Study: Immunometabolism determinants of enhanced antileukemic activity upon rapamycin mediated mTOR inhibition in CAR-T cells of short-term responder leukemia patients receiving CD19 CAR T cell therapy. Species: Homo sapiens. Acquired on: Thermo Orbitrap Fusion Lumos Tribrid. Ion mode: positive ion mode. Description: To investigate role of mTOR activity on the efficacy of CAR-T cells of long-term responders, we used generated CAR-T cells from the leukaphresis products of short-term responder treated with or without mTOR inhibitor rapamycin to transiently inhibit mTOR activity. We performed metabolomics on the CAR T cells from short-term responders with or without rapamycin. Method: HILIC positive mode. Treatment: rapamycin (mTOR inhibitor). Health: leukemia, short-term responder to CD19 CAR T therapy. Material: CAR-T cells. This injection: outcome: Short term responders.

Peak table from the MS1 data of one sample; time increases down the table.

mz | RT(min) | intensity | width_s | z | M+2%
184.0733 | 3.63 | 2.6e5 | 12 | - | -
254.0242 | 3.63 | 1.7e5 | 77 | - | -
139.1230 | 3.64 | 6.9e5 | 16 | - | -
785.5873 | 3.64 | 1.8e5 | 13 | - | -
808.5469 | 3.64 | 1.4e5 | 40 | - | -
102.1358 | 3.65 | 1.3e5 | 8 | - | -
211.0826 | 3.66 | 1.3e5 | 16 | - | -
750.4062 | 3.66 | 1.3e5 | 4 | - | -
530.2877 | 3.67 | 1.7e5 | 19 | - | -
774.5993 | 3.68 | 1.6e5 | 22 | - | -
747.6088 | 3.68 | 1.2e5 | 16 | - | -
144.9858 | 3.69 | 4.7e5 | 18 | - | -
95.0855 | 3.69 | 2.9e5 | 249 | - | -
628.5380 | 3.69 | 1.5e5 | 67 | - | -
812.5779 | 3.69 | 1.2e5 | 17 | - | -
761.5877 | 3.71 | 1.1e6 | 18 | - | -
81.0447 | 3.71 | 7.3e5 | 9 | - | -
100.0757 | 3.71 | 7.0e5 | 5 | - | -
194.1176 | 3.71 | 1.3e5 | 37 | - | -
75.0553 | 3.71 | 1.2e5 | 44 | - | -
121.9661 | 3.72 | 1.3e6 | 7 | - | -
746.6059 | 3.72 | 2.3e5 | 18 | - | -
702.2133 | 3.72 | 1.4e5 | 20 | - | -
772.5836 | 3.72 | 1.3e5 | 3 | - | -
144.9752 | 3.73 | 2.5e5 | 8 | - | -
653.5497 | 3.73 | 2.1e5 | 40 | 1 | -
144.9904 | 3.73 | 1.9e5 | 4 | - | -
336.2018 | 3.73 | 1.9e5 | 49 | - | -
169.0971 | 3.73 | 1.8e5 | 27 | - | -
718.5734 | 3.73 | 1.3e5 | 21 | - | -
174.0510 | 3.73 | 1.3e5 | 13 | - | -
348.2016 | 3.73 | 1.3e5 | 12 | - | -
140.0018 | 3.73 | 1.2e5 | 8 | - | -
137.0790 | 3.74 | 6.1e5 | 19 | - | -
217.0568 | 3.75 | 1.5e5 | 12 | - | -
136.0617 | 3.76 | 1.4e6 | 5 | - | -
758.5686 | 3.76 | 3.6e5 | 19 | - | -
762.5948 | 3.76 | 3.0e5 | 15 | 1 | -
392.2280 | 3.76 | 1.3e5 | 108 | - | -
408.2229 | 3.76 | 1.2e5 | 55 | - | -
466.1753 | 3.77 | 1.9e5 | 13 | - | -
297.0826 | 3.77 | 1.2e5 | 37 | - | -
181.0287 | 3.77 | 1.2e5 | 20 | - | -
449.1490 | 3.78 | 2.4e5 | 12 | - | -
268.9987 | 3.78 | 1.4e5 | 4 | - | -
136.0617 | 3.80 | 1.3e6 | 3 | - | -
244.2637 | 3.80 | 1.2e5 | 17 | - | -
151.0866 | 3.80 | 1.2e5 | 4 | - | -
81.0447 | 3.81 | 7.5e5 | 7 | - | -
282.2792 | 3.81 | 1.6e5 | 61 | - | -
144.9886 | 3.82 | 4.5e5 | 29 | - | -
732.5532 | 3.82 | 4.1e5 | 21 | 1 | -
629.5497 | 3.82 | 2.9e5 | 38 | 1 | -
388.2542 | 3.82 | 1.3e5 | 25 | - | -
274.1650 | 3.82 | 1.3e5 | 37 | - | -
786.5629 | 3.82 | 1.3e5 | 55 | - | -
604.5380 | 3.82 | 1.3e5 | 39 | - | -
139.1230 | 3.83 | 8.4e5 | 12 | - | -
100.0757 | 3.83 | 7.7e5 | 9 | - | -
136.0617 | 3.84 | 1.4e6 | 5 | - | -
112.0505 | 3.84 | 4.7e5 | 143 | - | -
144.9890 | 3.84 | 4.6e5 | 5 | - | -
720.5891 | 3.84 | 1.3e5 | 21 | - | -
195.1379 | 3.85 | 1.4e5 | 73 | - | -
74.0980 | 3.85 | 1.2e5 | 13 | - | -
239.1062 | 3.85 | 1.1e5 | 7 | - | -
780.5748 | 3.87 | 2.4e5 | 36 | - | -
173.0710 | 3.87 | 1.6e5 | 31 | - | -
154.0863 | 3.87 | 1.3e5 | 108 | - | -
350.1813 | 3.87 | 1.2e5 | 25 | - | -
139.1230 | 3.89 | 8.0e5 | 17 | - | -
137.0961 | 3.89 | 2.0e5 | 79 | - | -
103.1337 | 3.89 | 1.3e5 | 11 | - | -
165.0911 | 3.89 | 1.1e5 | 105 | - | -
540.4468 | 3.90 | 1.2e5 | 10 | - | -
121.9661 | 3.91 | 1.2e6 | 3 | - | -
144.9754 | 3.91 | 2.3e5 | 8 | - | -
734.5688 | 3.93 | 8.9e5 | 18 | 1 | 13
763.5668 | 3.93 | 3.1e5 | 34 | - | -
137.0458 | 3.93 | 2.9e5 | 10 | - | -
100.0757 | 3.94 | 6.9e5 | 9 | - | -
127.0866 | 3.94 | 6.4e5 | 24 | - | -
355.0700 | 3.94 | 4.0e5 | 205 | - | -
251.0776 | 3.94 | 2.9e5 | 12 | - | -
781.5787 | 3.94 | 1.4e5 | 30 | - | -
254.1393 | 3.94 | 1.3e5 | 36 | - | -
633.5807 | 3.94 | 1.1e5 | 43 | - | -
606.5538 | 3.95 | 7.5e5 | 55 | - | -
631.5648 | 3.95 | 1.5e5 | 41 | - | -
211.9973 | 3.95 | 1.2e5 | 9 | - | -
209.1172 | 3.98 | 1.3e5 | 41 | - | -
210.1125 | 3.98 | 1.3e5 | 38 | - | -
607.5571 | 3.99 | 1.8e5 | 40 | - | -
290.1056 | 4.00 | 1.2e5 | 95 | - | -
81.0447 | 4.02 | 7.0e5 | 4 | - | -
762.5632 | 4.02 | 5.3e5 | 48 | - | -
445.1202 | 4.02 | 1.4e5 | 39 | - | -
97.0760 | 4.03 | 5.9e5 | 19 | - | -
103.1340 | 4.04 | 1.3e5 | 10 | - | -
121.9661 | 4.05 | 1.4e6 | 10 | - | -
